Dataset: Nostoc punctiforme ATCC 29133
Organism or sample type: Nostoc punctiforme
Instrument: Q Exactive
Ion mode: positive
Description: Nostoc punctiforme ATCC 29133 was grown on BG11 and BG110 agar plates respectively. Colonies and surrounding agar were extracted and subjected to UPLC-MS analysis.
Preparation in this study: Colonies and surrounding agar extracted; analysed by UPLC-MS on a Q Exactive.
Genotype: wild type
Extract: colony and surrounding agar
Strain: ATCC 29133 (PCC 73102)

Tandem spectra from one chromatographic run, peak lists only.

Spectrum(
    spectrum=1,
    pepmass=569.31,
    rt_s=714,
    m_z=[80.1111, 107.9670, 379.8428, 426.8334, 454.8275, 460.8081, 464.9377, 483.8152, 484.9639, 488.9322, 494.8206, 495.8229, 506.8179, 569.3124],
    y=[17, 158, 20, 25, 26, 26, 23, 32, 21, 19, 145, 32, 87, 999]
)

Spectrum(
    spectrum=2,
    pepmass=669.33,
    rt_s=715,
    m_z=[73.9777, 107.9671, 127.8535, 226.0346, 511.8073, 553.3728, 577.2031, 669.3246],
    y=[60, 92, 56, 48, 107, 70, 66, 999]
)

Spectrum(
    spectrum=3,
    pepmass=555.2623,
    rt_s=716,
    m_z=[107.9669, 288.9209, 308.1258, 350.8897, 362.8839, 380.8950, 395.1923, 409.1898, 409.6918, 416.8435, 418.8774, 426.8276, 434.1979, 444.8390, 467.8530, 474.8317, 476.7241, 477.2265, 483.7324, 492.8449, 506.7349, 531.2504, 540.2545, 540.7570, 546.2553, 546.7567, 547.2527, 555.2613],
    y=[136, 107, 69, 133, 216, 143, 87, 118, 49, 64, 53, 112, 49, 183, 61, 115, 101, 65, 60, 83, 54, 93, 145, 104, 132, 118, 54, 999]
)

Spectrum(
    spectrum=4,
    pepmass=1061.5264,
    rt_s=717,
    m_z=[152.1367, 499.2511, 585.2615, 586.2635, 1061.5223],
    y=[32, 246, 339, 107, 999]
)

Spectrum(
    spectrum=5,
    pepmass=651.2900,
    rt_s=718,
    m_z=[92.0456, 155.0096, 308.1954, 325.2724, 326.2748, 336.1884, 350.8902, 480.8486, 535.7921],
    y=[72, 45, 90, 999, 236, 58, 138, 42, 42]
)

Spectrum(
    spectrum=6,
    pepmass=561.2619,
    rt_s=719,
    m_z=[107.9668, 288.9201, 308.1974, 311.2565, 350.8913, 399.1966, 413.1927, 413.6932, 422.1963, 452.8202, 474.7267, 480.7278, 481.2269, 491.2838, 503.7280, 504.2286, 539.2468, 539.7513, 543.2502, 543.7464, 546.2557, 546.7584, 547.2598, 552.2560, 552.7570, 553.2593, 553.7574, 561.2594],
    y=[149, 98, 91, 104, 85, 75, 111, 75, 76, 61, 128, 241, 109, 56, 142, 117, 209, 84, 70, 97, 540, 290, 136, 999, 575, 257, 79, 382]
)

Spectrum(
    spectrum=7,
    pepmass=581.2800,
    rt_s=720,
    m_z=[69.0067, 94.9305, 107.9668, 130.0853, 184.0727, 220.8217, 282.9050, 343.2738, 378.8901, 414.0967, 421.8388, 432.1091, 451.6647, 452.1663, 452.6664, 466.8207, 475.2138, 484.8274, 489.2385, 492.8128, 506.8207, 513.8073, 558.2202, 581.2741],
    y=[21, 23, 146, 22, 41, 34, 49, 29, 48, 48, 58, 32, 271, 119, 38, 193, 61, 43, 29, 45, 32, 27, 33, 999]
)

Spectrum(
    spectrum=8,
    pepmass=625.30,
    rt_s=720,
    m_z=[92.0380, 107.9668, 164.7974, 257.1845, 269.1353, 289.1389, 317.1338, 332.3595, 350.8915, 384.2334, 412.8609, 414.4458, 430.8658, 458.5515, 466.8224, 474.8315, 505.7902, 513.8057, 539.2460, 550.7625, 557.2543, 560.7639, 562.7686, 606.1454, 625.2982],
    y=[34, 111, 16, 66, 23, 72, 17, 16, 23, 29, 65, 18, 24, 17, 30, 26, 35, 28, 19, 25, 59, 29, 27, 19, 999]
)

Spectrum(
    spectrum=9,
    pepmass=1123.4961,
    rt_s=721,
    m_z=[152.1942, 188.1858, 340.0225, 489.2389, 505.8217, 601.2283, 602.2296, 627.2034, 628.2096, 864.3709, 1077.4907, 1078.4913],
    y=[56, 47, 51, 92, 60, 999, 233, 460, 102, 117, 399, 202]
)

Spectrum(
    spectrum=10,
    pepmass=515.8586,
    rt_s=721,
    m_z=[92.0395, 104.1067, 107.9668, 226.9508, 267.1579, 335.1145, 338.8984, 353.1247, 356.9092, 362.8826, 379.9243, 389.0584, 398.8332, 402.8461, 407.0625, 416.8405, 426.8281, 428.8386, 429.8388, 444.8387, 446.8487, 447.8475, 451.0241, 451.8526, 452.8212, 457.2344, 469.0320, 475.2075],
    y=[95, 156, 726, 81, 203, 79, 218, 224, 527, 135, 171, 81, 156, 175, 171, 152, 128, 999, 298, 206, 704, 187, 146, 215, 288, 273, 371, 339]
)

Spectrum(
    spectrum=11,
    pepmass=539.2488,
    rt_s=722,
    m_z=[253.1530, 267.1696, 294.1798, 295.1824, 322.1746, 351.6777, 386.1874, 386.6890, 400.1848, 400.6837, 401.1822, 409.1904, 409.6917, 467.7189, 468.2206, 468.7214, 477.2686, 478.2719, 481.7168, 490.7216, 491.2228, 491.7230, 499.3654, 530.2424, 530.7394, 531.2374, 537.2504, 539.2480],
    y=[27, 27, 248, 48, 117, 33, 80, 33, 148, 85, 30, 84, 33, 236, 107, 38, 131, 37, 29, 199, 117, 34, 67, 59, 77, 43, 56, 999]
)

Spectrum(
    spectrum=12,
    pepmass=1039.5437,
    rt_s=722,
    m_z=[249.1583, 253.1539, 267.1680, 279.1327, 285.1537, 294.1789, 296.1591, 322.1750, 340.1859, 364.1856, 419.2274, 420.2235, 433.2425, 437.2383, 448.2172, 451.2539, 477.2692, 478.2699, 546.2505, 590.3527, 592.3350, 849.4067, 863.4228, 866.4377, 867.4256, 880.4485, 884.4466, 898.4575],
    y=[173, 435, 419, 150, 176, 372, 128, 757, 137, 144, 324, 246, 289, 238, 424, 168, 999, 230, 281, 137, 323, 218, 151, 202, 148, 190, 160, 134]
)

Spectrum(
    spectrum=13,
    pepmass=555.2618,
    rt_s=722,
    m_z=[107.9668, 220.9330, 232.9274, 282.9040, 288.9190, 308.1949, 336.1892, 350.8909, 362.8846, 380.8948, 407.1913, 416.1980, 426.8290, 444.8383, 464.8165, 469.0338, 474.7274, 474.8297, 475.2295, 491.2823, 492.8405, 497.7293, 498.2312, 546.2556, 546.7569, 547.2589, 547.7567, 555.2594],
    y=[226, 84, 91, 97, 117, 291, 97, 184, 373, 222, 164, 103, 136, 315, 106, 193, 359, 193, 209, 134, 111, 308, 143, 999, 675, 251, 104, 623]
)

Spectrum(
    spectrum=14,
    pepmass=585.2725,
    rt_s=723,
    m_z=[84.0812, 92.0389, 107.9668, 274.9698, 311.2572, 336.1912, 366.1298, 425.2043, 425.7068, 428.1114, 437.3932, 439.2001, 454.8275, 476.8115, 506.7346, 507.2393, 511.8095, 525.1868, 561.2607, 568.8297, 570.2676, 570.7723, 571.2723, 576.2639, 576.7654, 577.2651, 583.2820, 585.2729],
    y=[79, 39, 81, 39, 40, 22, 422, 91, 42, 47, 24, 97, 115, 43, 70, 48, 70, 22, 23, 56, 95, 83, 47, 122, 133, 23, 21, 999]
)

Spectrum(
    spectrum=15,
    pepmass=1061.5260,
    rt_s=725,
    m_z=[78.8856, 86.1187, 92.0457, 499.2491, 500.2517, 585.2619, 586.2578, 736.8646, 856.0851, 1061.5231],
    y=[20, 21, 65, 356, 82, 297, 44, 31, 30, 999]
)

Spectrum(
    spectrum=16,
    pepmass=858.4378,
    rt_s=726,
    m_z=[84.0812, 85.0844, 100.0391, 150.0917, 221.1273, 249.1226, 261.1584, 395.2243, 417.2502, 421.2052, 433.2431, 488.2843, 490.3002, 516.2813, 540.2778, 568.2735, 665.3627, 666.3630, 667.3745, 681.3575],
    y=[999, 41, 45, 44, 58, 191, 132, 46, 41, 206, 43, 64, 42, 48, 54, 184, 186, 130, 58, 42]
)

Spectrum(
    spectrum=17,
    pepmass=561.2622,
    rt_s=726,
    m_z=[107.9669, 267.9285, 288.9211, 308.1956, 311.2566, 350.8909, 416.1992, 422.1981, 451.8393, 452.8238, 474.7181, 475.2222, 489.7323, 490.2330, 498.7964, 512.7352, 539.2471, 543.7505, 545.2468, 546.2557, 546.7543, 547.2563, 552.2568, 552.7563, 553.2519, 553.7531, 554.2530, 561.2601],
    y=[295, 51, 224, 104, 202, 154, 52, 177, 57, 188, 61, 64, 159, 53, 57, 144, 114, 105, 55, 589, 384, 229, 610, 361, 310, 62, 52, 999]
)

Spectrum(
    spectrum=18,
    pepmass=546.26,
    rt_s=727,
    m_z=[92.0400, 107.9669, 213.0719, 299.8939, 308.1957, 317.9053, 334.8946, 336.1907, 347.1211, 393.1944, 407.1937, 407.6885, 416.8397, 426.8320, 434.8495, 454.8270, 455.8275, 472.8347, 474.7278, 475.2269, 476.8094, 491.2842, 494.8194, 497.7288, 498.2299, 498.7263, 537.7476, 546.2557],
    y=[70, 300, 145, 160, 196, 166, 141, 145, 62, 105, 121, 63, 225, 55, 62, 421, 45, 122, 340, 122, 60, 120, 51, 206, 125, 50, 62, 999]
)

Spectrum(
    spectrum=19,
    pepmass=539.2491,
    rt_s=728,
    m_z=[107.9667, 282.9030, 294.1801, 300.9130, 322.1741, 370.8751, 385.0830, 386.1891, 400.1854, 400.6835, 409.1908, 412.8615, 452.8215, 457.1723, 467.6679, 467.7213, 468.1652, 468.2296, 468.7208, 477.2686, 490.7230, 491.2228, 491.7231, 499.3649, 530.2414, 530.7426, 537.2502, 539.2482],
    y=[121, 108, 226, 66, 84, 49, 64, 75, 127, 79, 105, 46, 53, 54, 474, 183, 228, 87, 52, 134, 168, 102, 47, 432, 61, 45, 313, 999]
)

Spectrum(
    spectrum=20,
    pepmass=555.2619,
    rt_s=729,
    m_z=[107.9667, 220.9341, 288.9210, 308.1952, 324.1873, 336.1901, 350.8905, 356.9094, 362.8840, 380.8929, 416.8442, 426.8258, 444.8390, 451.0218, 464.8099, 469.0347, 474.7272, 474.8295, 475.2272, 491.2833, 492.8469, 497.7286, 498.2293, 516.3525, 546.2557, 546.7562, 547.2576, 555.2594],
    y=[203, 77, 102, 170, 75, 77, 162, 155, 337, 222, 113, 129, 238, 133, 100, 269, 146, 137, 107, 85, 114, 161, 117, 78, 999, 605, 167, 170]
)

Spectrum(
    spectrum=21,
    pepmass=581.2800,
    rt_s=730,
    m_z=[107.9667, 184.0259, 213.0724, 282.9046, 326.0929, 360.8813, 378.8899, 421.8399, 466.8172, 475.2122, 483.7889, 484.8251, 492.8145, 506.8112, 507.2410, 581.2753],
    y=[126, 25, 58, 30, 26, 48, 106, 53, 180, 182, 31, 33, 48, 29, 37, 999]
)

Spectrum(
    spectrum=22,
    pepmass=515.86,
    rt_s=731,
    m_z=[104.1070, 107.9668, 137.0595, 249.1472, 267.1575, 276.9306, 320.8862, 323.1830, 338.8987, 353.1251, 356.9095, 375.1615, 375.6600, 379.9261, 386.6677, 389.0517, 402.8474, 407.0653, 416.8423, 428.8383, 429.8356, 446.8475, 447.8492, 451.0219, 451.8556, 457.2303, 469.0353, 475.2104],
    y=[181, 565, 63, 465, 999, 61, 61, 162, 312, 205, 812, 132, 68, 71, 111, 158, 125, 232, 73, 489, 164, 300, 120, 141, 75, 141, 267, 224]
)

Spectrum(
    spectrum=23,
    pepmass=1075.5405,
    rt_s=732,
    m_z=[307.1362, 325.1470, 330.1775, 358.1721, 442.2042, 488.2101, 513.2665, 514.2692, 585.2621, 586.2647],
    y=[58, 54, 103, 54, 80, 129, 999, 255, 500, 131]
)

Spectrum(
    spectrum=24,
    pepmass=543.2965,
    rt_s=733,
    m_z=[84.0811, 86.0967, 128.1067, 130.0860, 131.0894, 136.0753, 156.1014, 171.1122, 199.1069, 243.1329, 249.1586, 267.1693, 268.1724, 285.1547, 293.1480, 354.2010, 420.2231, 448.2174, 534.2905],
    y=[86, 50, 179, 999, 71, 287, 207, 44, 41, 50, 59, 264, 46, 46, 58, 50, 61, 137, 41]
)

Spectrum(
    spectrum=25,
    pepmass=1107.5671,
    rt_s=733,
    m_z=[279.1415, 307.1368, 315.1302, 412.1463, 442.2050, 501.2657, 513.2686, 531.2770, 532.2795, 599.2778, 600.2808],
    y=[90, 127, 52, 61, 169, 83, 40, 553, 148, 999, 283]
)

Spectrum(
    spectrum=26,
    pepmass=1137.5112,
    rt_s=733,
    m_z=[295.1063, 313.1165, 317.0765, 321.0850, 335.0900, 339.0966, 358.1057, 391.1635, 414.0954, 415.0942, 432.1061, 433.1097, 455.1219, 485.2422, 486.1635, 491.2515, 503.2520, 504.2563, 573.2324, 583.2163, 584.2012, 585.1968, 601.2269, 602.2296, 609.2000, 610.1800, 627.2056, 628.2089],
    y=[76, 127, 44, 53, 310, 151, 62, 82, 370, 69, 443, 80, 116, 45, 49, 75, 464, 109, 67, 85, 211, 49, 999, 291, 42, 137, 235, 67]
)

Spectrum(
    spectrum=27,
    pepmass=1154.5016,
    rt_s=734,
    m_z=[295.1060, 313.1165, 335.0900, 339.0959, 358.1055, 391.1640, 414.0954, 415.0970, 432.1063, 433.1092, 455.1222, 458.1687, 486.1587, 491.2515, 503.2519, 504.2567, 573.2319, 583.2164, 584.2015, 585.2036, 601.2269, 602.2301, 610.1815, 627.2064, 628.2114],
    y=[63, 114, 240, 117, 51, 69, 392, 68, 367, 61, 90, 42, 42, 65, 381, 103, 62, 72, 216, 55, 999, 277, 133, 207, 61]
)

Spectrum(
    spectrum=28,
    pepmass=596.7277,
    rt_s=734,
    m_z=[107.9669, 308.1954, 371.6575, 412.1454, 414.0966, 432.1071, 458.6738, 459.1755, 459.6763, 460.1771, 471.6651, 491.2507, 492.2547, 503.2520, 546.2554, 546.7556, 547.2598, 558.2569, 558.7516, 565.2297, 565.7305, 566.2318],
    y=[68, 45, 47, 66, 82, 107, 999, 502, 163, 54, 64, 140, 46, 142, 221, 160, 71, 52, 42, 561, 350, 139]
)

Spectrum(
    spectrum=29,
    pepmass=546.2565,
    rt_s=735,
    m_z=[128.1067, 267.1691, 308.1955, 309.1988, 336.1902, 337.1933, 358.6842, 393.1950, 393.6992, 407.1924, 407.6913, 408.1940, 416.1973, 416.6985, 474.7266, 475.2283, 475.7288, 488.7252, 489.2222, 491.2839, 492.2890, 497.7292, 498.2310, 498.7328, 537.2502, 537.7461, 538.2452, 546.2557],
    y=[23, 47, 212, 48, 87, 20, 24, 68, 34, 128, 68, 35, 85, 41, 236, 126, 38, 17, 24, 97, 36, 193, 122, 46, 52, 74, 43, 999]
)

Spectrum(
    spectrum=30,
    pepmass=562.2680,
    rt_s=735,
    m_z=[130.0858, 308.1247, 367.6909, 393.1950, 393.6867, 402.2009, 402.7014, 407.1918, 416.1982, 416.6998, 441.2054, 441.7070, 483.7321, 484.2343, 484.7322, 517.2316, 538.2590, 538.7599, 539.2628, 544.2589, 544.7569, 547.2631, 547.7656, 548.2669, 553.2640, 553.7642, 554.2633, 562.2687],
    y=[27, 57, 32, 21, 22, 109, 46, 19, 121, 69, 41, 19, 112, 68, 28, 44, 66, 48, 19, 30, 30, 156, 84, 40, 162, 131, 46, 999]
)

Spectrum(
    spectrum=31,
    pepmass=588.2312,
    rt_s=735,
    m_z=[350.8909, 371.6574, 414.0954, 432.1061, 458.6739, 459.1752, 459.6759, 471.6633, 503.2522, 565.2289, 565.7307, 566.2312],
    y=[44, 44, 85, 111, 999, 495, 171, 75, 134, 413, 295, 100]
)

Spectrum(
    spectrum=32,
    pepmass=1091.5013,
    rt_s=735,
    m_z=[171.0071, 295.1061, 313.1165, 317.0802, 321.0856, 335.0905, 336.0922, 336.1339, 339.0953, 358.1044, 370.1054, 391.1635, 414.0956, 415.0882, 432.1063, 433.1132, 455.1213, 458.1712, 503.2520, 504.2602, 529.2374, 573.2320, 583.2167, 584.2017, 601.2283, 602.2324, 610.1816, 627.2069],
    y=[91, 128, 261, 79, 76, 544, 78, 78, 230, 119, 84, 117, 592, 121, 644, 131, 179, 97, 527, 126, 89, 99, 93, 339, 999, 341, 161, 187]
)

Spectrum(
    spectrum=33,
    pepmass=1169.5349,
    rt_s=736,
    m_z=[308.0554, 379.1638, 380.1687, 396.0847, 397.0686, 397.1752, 428.1111, 429.1069, 446.1228, 473.2418, 491.2521, 492.2556, 517.2317],
    y=[64, 828, 101, 48, 45, 243, 273, 55, 112, 165, 999, 218, 49]
)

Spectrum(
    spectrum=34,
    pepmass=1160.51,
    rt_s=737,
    m_z=[263.1707, 307.1360, 330.0355, 330.1771, 331.0197, 348.0469, 391.1636, 432.1054, 436.0771, 437.0797, 454.0881, 455.0907, 477.1043, 487.2869, 488.2084, 488.2884, 491.2516, 503.2522, 504.2543, 513.2700, 514.2733, 525.2344, 526.2359, 585.2632, 586.2685, 601.2276, 1075.5367, 1076.5369],
    y=[65, 50, 84, 57, 47, 45, 75, 51, 360, 93, 317, 52, 51, 413, 126, 124, 48, 297, 112, 999, 252, 166, 52, 589, 152, 95, 70, 45]
)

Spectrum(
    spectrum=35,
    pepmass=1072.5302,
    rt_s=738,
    m_z=[546.2557, 546.7570, 547.2585, 547.7585, 601.2254, 606.3467, 829.4414, 830.4438, 880.4481, 881.4501, 882.4409, 898.4630, 899.4662, 900.4691, 901.4711, 1036.5334, 1037.5349, 1038.5372, 1053.5548, 1054.5602, 1055.5653, 1072.5321],
    y=[999, 610, 214, 55, 58, 47, 81, 86, 77, 144, 99, 537, 644, 254, 71, 84, 107, 49, 148, 203, 107, 279]
)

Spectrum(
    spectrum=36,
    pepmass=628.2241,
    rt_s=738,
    m_z=[371.6580, 414.0958, 432.1065, 458.6736, 459.1749, 459.6775, 460.1808, 471.6627, 503.2519, 546.2554, 565.2289, 565.7304, 566.2335, 566.7355, 567.2359],
    y=[48, 62, 68, 999, 460, 202, 65, 49, 102, 47, 894, 608, 351, 140, 60]
)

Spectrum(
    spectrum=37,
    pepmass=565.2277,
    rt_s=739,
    m_z=[308.1963, 407.1928, 474.7274, 475.2122, 491.2848, 497.7299, 546.2557, 546.7571, 554.2651, 563.2717],
    y=[43, 45, 80, 42, 40, 87, 999, 204, 46, 260]
)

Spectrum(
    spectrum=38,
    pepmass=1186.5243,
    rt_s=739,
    m_z=[491.2509, 492.2508, 641.2115, 880.3966, 1065.0380, 1090.6750, 1093.5204, 1094.5228, 1118.5391, 1123.5382, 1124.5266],
    y=[304, 59, 41, 60, 41, 47, 999, 580, 52, 284, 230]
)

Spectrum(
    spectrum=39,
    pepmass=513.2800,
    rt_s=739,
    m_z=[86.0968, 92.0391, 107.9665, 128.1068, 130.0856, 156.1015, 232.9266, 267.1677, 269.1349, 282.9034, 299.8928, 300.9142, 317.9056, 338.8989, 356.9099, 362.8848, 379.9260, 380.8941, 398.8303, 416.8434, 419.8381, 426.8306, 444.8366, 451.0193, 467.8514, 469.0352, 483.1352, 492.0503],
    y=[183, 254, 287, 168, 97, 98, 74, 99, 197, 403, 82, 298, 217, 563, 999, 290, 83, 253, 161, 286, 73, 302, 458, 315, 77, 992, 77, 80]
)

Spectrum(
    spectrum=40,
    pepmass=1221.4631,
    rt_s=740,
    m_z=[916.3392, 917.3491, 1091.5045, 1092.4935, 1113.4666, 1129.4518, 1130.4531, 1131.4540],
    y=[258, 78, 569, 92, 72, 999, 662, 82]
)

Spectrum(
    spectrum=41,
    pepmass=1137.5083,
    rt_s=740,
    m_z=[432.1046, 503.2516, 601.2268, 602.2298, 610.1810, 627.2058, 628.2083, 867.3877, 878.3930, 879.3943, 1091.5040, 1092.5077],
    y=[44, 116, 999, 253, 41, 523, 140, 55, 194, 101, 383, 256]
)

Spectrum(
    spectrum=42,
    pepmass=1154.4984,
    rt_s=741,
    m_z=[503.2521, 601.2268, 602.2293, 627.2058, 628.2087, 867.3906, 878.3921, 879.3964, 1091.5038, 1092.5066],
    y=[114, 999, 248, 537, 148, 49, 183, 100, 446, 292]
)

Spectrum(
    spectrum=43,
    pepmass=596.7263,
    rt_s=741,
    m_z=[414.0953, 432.1059, 458.6738, 459.1753, 459.6765, 471.6626, 503.2513, 546.2567, 546.7570, 547.2585, 565.2294, 565.7308, 566.2309],
    y=[91, 107, 999, 556, 181, 75, 115, 131, 114, 47, 504, 340, 142]
)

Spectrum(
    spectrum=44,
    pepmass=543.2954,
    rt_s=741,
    m_z=[84.0810, 86.0967, 128.1067, 130.0859, 131.0894, 136.0752, 156.1013, 243.1326, 249.1589, 267.1692, 268.1721, 285.1543, 293.1483, 420.2220, 448.2174, 534.2898],
    y=[89, 49, 192, 999, 63, 258, 233, 61, 56, 270, 47, 45, 62, 75, 146, 45]
)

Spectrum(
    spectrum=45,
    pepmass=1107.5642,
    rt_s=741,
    m_z=[531.2767, 532.2798, 599.2778, 600.2802, 1107.5654],
    y=[404, 91, 999, 265, 989]
)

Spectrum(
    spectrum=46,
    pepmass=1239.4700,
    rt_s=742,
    m_z=[487.2846, 503.2514, 601.2264, 602.2287, 627.2058, 628.2076, 716.3638, 867.3909, 878.3894, 879.3925, 916.1681, 916.3397, 917.3426, 918.3390, 1091.5049, 1092.5049, 1113.4496, 1124.0291, 1129.4478, 1130.4501, 1131.4460],
    y=[49, 130, 674, 205, 411, 129, 54, 102, 175, 52, 42, 820, 582, 143, 999, 688, 48, 40, 326, 323, 53]
)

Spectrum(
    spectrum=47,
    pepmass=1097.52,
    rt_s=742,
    m_z=[92.0386, 279.1686, 420.1113, 487.2870, 488.2922, 497.2662, 513.2667, 514.2692, 535.3271, 563.3154, 607.1528, 607.2438, 608.2474, 633.2222, 634.2255, 698.3876, 700.3964, 726.3811, 727.3828, 813.4008],
    y=[60, 46, 118, 765, 214, 111, 339, 137, 41, 111, 49, 999, 231, 484, 146, 95, 58, 190, 50, 50]
)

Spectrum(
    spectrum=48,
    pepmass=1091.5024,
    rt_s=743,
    m_z=[414.0971, 432.1078, 491.2511, 503.2529, 601.2275, 602.2297, 610.1794, 627.2056, 628.2078, 878.3912, 879.3964, 1091.5068],
    y=[49, 67, 40, 131, 999, 242, 49, 438, 153, 124, 61, 192]
)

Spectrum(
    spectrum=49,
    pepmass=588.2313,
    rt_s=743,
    m_z=[350.8911, 414.0952, 432.1061, 458.6739, 459.1752, 459.6760, 471.6642, 503.2523, 546.2560, 546.7567, 565.2296, 565.7309, 566.2321],
    y=[47, 93, 108, 999, 519, 142, 51, 119, 64, 49, 406, 250, 104]
)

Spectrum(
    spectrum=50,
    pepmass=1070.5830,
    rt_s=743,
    m_z=[451.2556, 546.2562, 563.2796, 606.3455, 812.4124, 829.4403, 830.4424, 863.4260, 880.4519, 881.4448, 882.4443, 898.4626, 899.4653, 900.4650, 938.4967, 939.4991, 1036.5328, 1053.5546, 1054.5620],
    y=[44, 153, 43, 88, 71, 191, 51, 82, 269, 257, 65, 999, 589, 62, 51, 41, 100, 158, 114]
)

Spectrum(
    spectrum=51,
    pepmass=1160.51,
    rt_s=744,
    m_z=[92.0390, 487.2885, 649.1826, 716.3607, 726.3433, 738.3408, 823.3517, 900.3725, 1075.5391, 1076.5405, 1077.5302, 1091.5060, 1113.4865, 1114.4944, 1115.5109],
    y=[69, 69, 60, 63, 74, 50, 48, 77, 999, 600, 52, 54, 365, 336, 107]
)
